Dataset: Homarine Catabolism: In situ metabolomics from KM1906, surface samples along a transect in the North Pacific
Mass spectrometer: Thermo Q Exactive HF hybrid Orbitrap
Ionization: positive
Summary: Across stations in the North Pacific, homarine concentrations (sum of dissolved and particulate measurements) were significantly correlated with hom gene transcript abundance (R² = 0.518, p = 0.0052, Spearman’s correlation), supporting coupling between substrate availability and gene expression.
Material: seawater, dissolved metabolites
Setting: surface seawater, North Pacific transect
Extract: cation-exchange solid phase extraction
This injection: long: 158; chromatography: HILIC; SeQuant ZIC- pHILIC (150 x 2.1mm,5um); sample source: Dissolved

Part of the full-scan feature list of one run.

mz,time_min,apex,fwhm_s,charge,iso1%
425.267,2.78,1.6e4,8,-,-
399.891,2.79,2.0e4,6,-,-
184.097,2.79,1.8e4,24,-,-
134.097,2.79,1.6e4,10,-,-
313.996,2.81,5.9e4,67,-,-
97.051,2.81,2.2e4,17,-,-
144.081,2.81,2.1e4,17,-,-
162.066,2.81,2.0e4,18,-,-
183.102,2.81,1.9e4,4,-,-
141.102,2.81,1.6e4,7,-,-
137.035,2.82,5.5e4,20,-,-
193.095,2.82,2.2e4,43,-,-
160.133,2.82,2.2e4,11,-,-
104.037,2.82,1.6e4,12,-,-
69.045,2.84,6.2e4,14,-,-
96.056,2.84,2.4e4,36,-,-
171.066,2.84,2.2e4,31,-,-
208.170,2.85,2.1e4,34,-,-
136.103,2.85,1.6e4,5,-,-
121.059,2.87,4.4e4,21,-,-
339.088,2.87,2.5e4,79,-,-
172.039,2.87,2.2e4,47,-,-
178.061,2.87,1.6e4,5,-,-
294.952,2.88,7.7e4,147,-,-
335.978,2.88,4.7e4,39,-,-
314.147,2.88,2.2e4,68,-,-
238.061,2.88,2.0e4,7,-,-
152.034,2.90,2.1e4,7,-,-
131.090,2.90,2.0e4,26,-,-
125.096,2.90,2.0e4,31,-,-
143.107,2.90,1.7e4,12,-,-
521.359,2.91,2.4e4,34,-,-
147.076,2.91,2.2e4,23,-,-
141.091,2.91,2.1e4,33,-,-
111.081,2.91,1.8e4,24,-,-
243.055,2.93,2.6e4,40,-,-
131.162,2.93,2.3e4,88,-,-
191.013,2.93,2.1e4,19,-,-
359.054,2.93,1.7e4,10,-,-
150.027,2.95,2.4e4,44,-,-
106.066,2.95,2.1e4,23,-,-
322.910,2.95,2.1e4,46,-,-
227.382,2.95,2.1e4,32,-,-
186.953,2.95,1.8e4,19,-,-
402.885,2.95,1.8e4,9,-,-
131.075,2.96,7.7e4,21,-,-
235.081,2.96,3.8e4,30,-,-
84.081,2.96,2.3e4,43,-,-
113.060,2.96,1.8e4,38,-,-
242.045,2.96,1.7e4,27,-,-
203.139,2.98,4.1e4,13,-,-
186.197,2.98,3.2e4,100,-,-
85.051,2.98,1.9e4,13,-,-
148.039,2.98,1.7e4,14,-,-
155.081,2.98,1.6e4,24,-,-
176.071,2.99,3.1e4,29,-,-
153.057,2.99,2.4e4,18,-,-
280.045,2.99,1.9e4,6,-,-
261.144,2.99,1.9e4,6,-,-
537.166,2.99,1.8e4,6,-,-
278.211,2.99,1.6e4,13,-,-
178.050,3.01,2.7e4,38,-,-
178.123,3.01,2.5e4,162,-,-
267.076,3.01,2.2e4,98,-,-
93.041,3.02,4.6e4,54,-,-
396.916,3.02,3.8e4,93,-,-
233.186,3.02,2.5e4,32,-,-
302.305,3.04,1.8e4,9,-,-
262.238,3.04,1.8e4,13,-,-
183.149,3.05,3.0e4,43,-,-
243.055,3.05,2.4e4,73,-,-
400.887,3.07,7.1e4,162,-,-
474.894,3.07,4.0e4,39,-,-
133.064,3.07,2.3e4,23,-,-
382.877,3.07,2.3e4,62,-,-
438.379,3.07,2.0e4,4,-,-
158.096,3.07,1.8e4,6,-,-
482.406,3.07,1.7e4,12,-,-
275.176,3.07,1.6e4,6,-,-
191.053,3.08,3.7e4,50,-,-
425.267,3.08,1.7e4,12,-,-
143.082,3.08,1.7e4,19,-,-
264.159,3.08,1.6e4,12,-,-
174.066,3.10,4.4e4,26,-,-
148.050,3.10,4.3e4,29,-,-
358.234,3.10,2.8e4,7,-,-
240.077,3.10,2.2e4,80,-,-
136.076,3.10,2.1e4,20,-,-
340.348,3.10,1.7e4,16,-,-
156.044,3.11,7.0e4,29,-,-
145.097,3.11,2.0e4,11,-,-
343.154,3.11,1.9e4,13,-,-
251.223,3.11,1.9e4,33,-,-
218.211,3.11,1.9e4,14,-,-
139.112,3.11,1.6e4,11,-,-
319.054,3.11,1.6e4,11,-,-
128.144,3.13,1.8e4,13,-,-
113.079,3.13,1.7e4,33,-,-
156.991,3.13,1.5e4,27,-,-
172.133,3.15,1.8e4,6,-,-
140.011,3.15,1.7e4,12,-,-
75.102,3.15,1.6e4,21,-,-
428.276,3.16,2.3e4,9,-,-
356.279,3.16,2.0e4,43,-,-
208.181,3.16,1.8e4,21,-,-
388.212,3.18,2.7e4,106,-,-
160.097,3.18,2.5e4,96,-,-
243.207,3.18,2.4e4,51,-,-
165.139,3.19,2.0e4,17,-,-
238.061,3.19,1.9e4,13,-,-
158.097,3.19,1.7e4,4,-,-
122.060,3.21,3.6e4,35,-,-
552.871,3.21,2.2e4,79,-,-
382.130,3.21,2.1e4,33,-,-
100.040,3.21,2.0e4,17,-,-
198.149,3.21,1.7e4,12,-,-
334.310,3.21,1.7e4,19,-,-
357.098,3.22,2.2e4,41,-,-
208.154,3.22,1.7e4,6,-,-
84.058,3.24,3.4e4,49,-,-
126.091,3.25,1.8e4,34,-,-
384.146,3.25,1.7e4,7,-,-
154.134,3.27,1.7e4,9,-,-
153.066,3.28,3.4e4,33,-,-
149.071,3.28,1.7e4,27,-,-
537.166,3.28,1.5e4,13,-,-
171.055,3.30,3.0e4,30,-,-
264.159,3.30,2.0e4,18,-,-
343.154,3.30,1.8e4,23,-,-
126.128,3.33,1.8e4,25,-,-
302.306,3.35,1.9e4,6,-,-
115.076,3.35,1.7e4,5,-,-
187.070,3.35,1.6e4,17,-,-
151.050,3.36,5.2e4,23,-,-
208.108,3.36,2.5e4,24,-,-
316.284,3.36,1.6e4,7,-,-
432.238,3.38,1.6e4,16,-,-
214.061,3.41,4.1e4,7,-,-
141.066,3.41,2.4e4,45,-,-
278.903,3.41,2.4e4,34,-,-
218.045,3.41,2.1e4,6,-,-
234.918,3.41,1.9e4,44,-,-
158.097,3.41,1.9e4,10,-,-
209.154,3.42,1.7e4,13,-,-
208.191,3.42,1.7e4,15,-,-
143.107,3.42,1.6e4,7,-,-
141.038,3.46,5.9e4,20,-,-
193.134,3.46,2.2e4,77,-,-
178.986,3.46,1.9e4,32,-,-
709.515,3.46,1.9e4,48,-,-
173.955,3.46,1.8e4,19,-,-
126.055,3.47,6.5e4,25,-,-
208.169,3.47,1.8e4,11,-,-
153.077,3.47,1.5e4,17,-,-
174.033,3.49,2.1e4,11,-,-
158.081,3.49,1.6e4,22,-,-
425.267,3.49,1.6e4,6,-,-
218.936,3.52,2.4e4,47,-,-
227.377,3.52,2.0e4,20,-,-
208.154,3.52,1.8e4,7,-,-
96.056,3.53,7.8e4,9,-,-
107.061,3.53,6.1e4,16,-,-
210.058,3.53,5.9e4,25,-,-
85.051,3.53,5.3e4,6,-,-
130.006,3.53,3.9e4,19,-,-
226.053,3.53,3.5e4,29,-,-
97.051,3.53,3.2e4,16,-,-
113.071,3.53,3.1e4,16,-,-
105.070,3.53,2.7e4,9,-,-
493.327,3.53,2.2e4,58,-,-
150.128,3.53,2.0e4,5,-,-
150.091,3.53,1.9e4,13,-,-
428.275,3.53,1.7e4,14,-,-
150.112,3.55,5.3e4,14,-,-
86.097,3.55,4.1e4,21,-,-
123.055,3.55,3.9e4,26,-,-
84.056,3.55,3.9e4,10,-,-
144.081,3.55,3.4e4,13,-,-
108.045,3.55,2.4e4,29,-,-
183.169,3.55,2.2e4,92,-,-
125.082,3.55,2.0e4,56,-,-
222.112,3.55,1.6e4,9,-,-
84.081,3.56,2.6e4,32,-,-
106.066,3.56,2.5e4,16,-,-
246.134,3.56,2.1e4,29,-,-
411.109,3.56,1.6e4,18,-,-
77.039,3.58,3.1e4,75,-,-
136.076,3.58,2.1e4,25,-,-
212.074,3.59,7.4e4,20,-,-
234.134,3.59,2.0e4,50,-,-
136.112,3.59,1.7e4,6,-,-
246.243,3.59,1.6e4,12,-,-
185.092,3.61,4.1e4,23,-,-
253.061,3.61,2.2e4,25,-,-
128.143,3.61,2.2e4,17,-,-
382.130,3.61,2.1e4,18,-,-
125.096,3.61,2.0e4,54,-,-
84.045,3.61,1.9e4,26,-,-
186.952,3.61,1.7e4,13,-,-
236.952,3.61,1.7e4,16,-,-
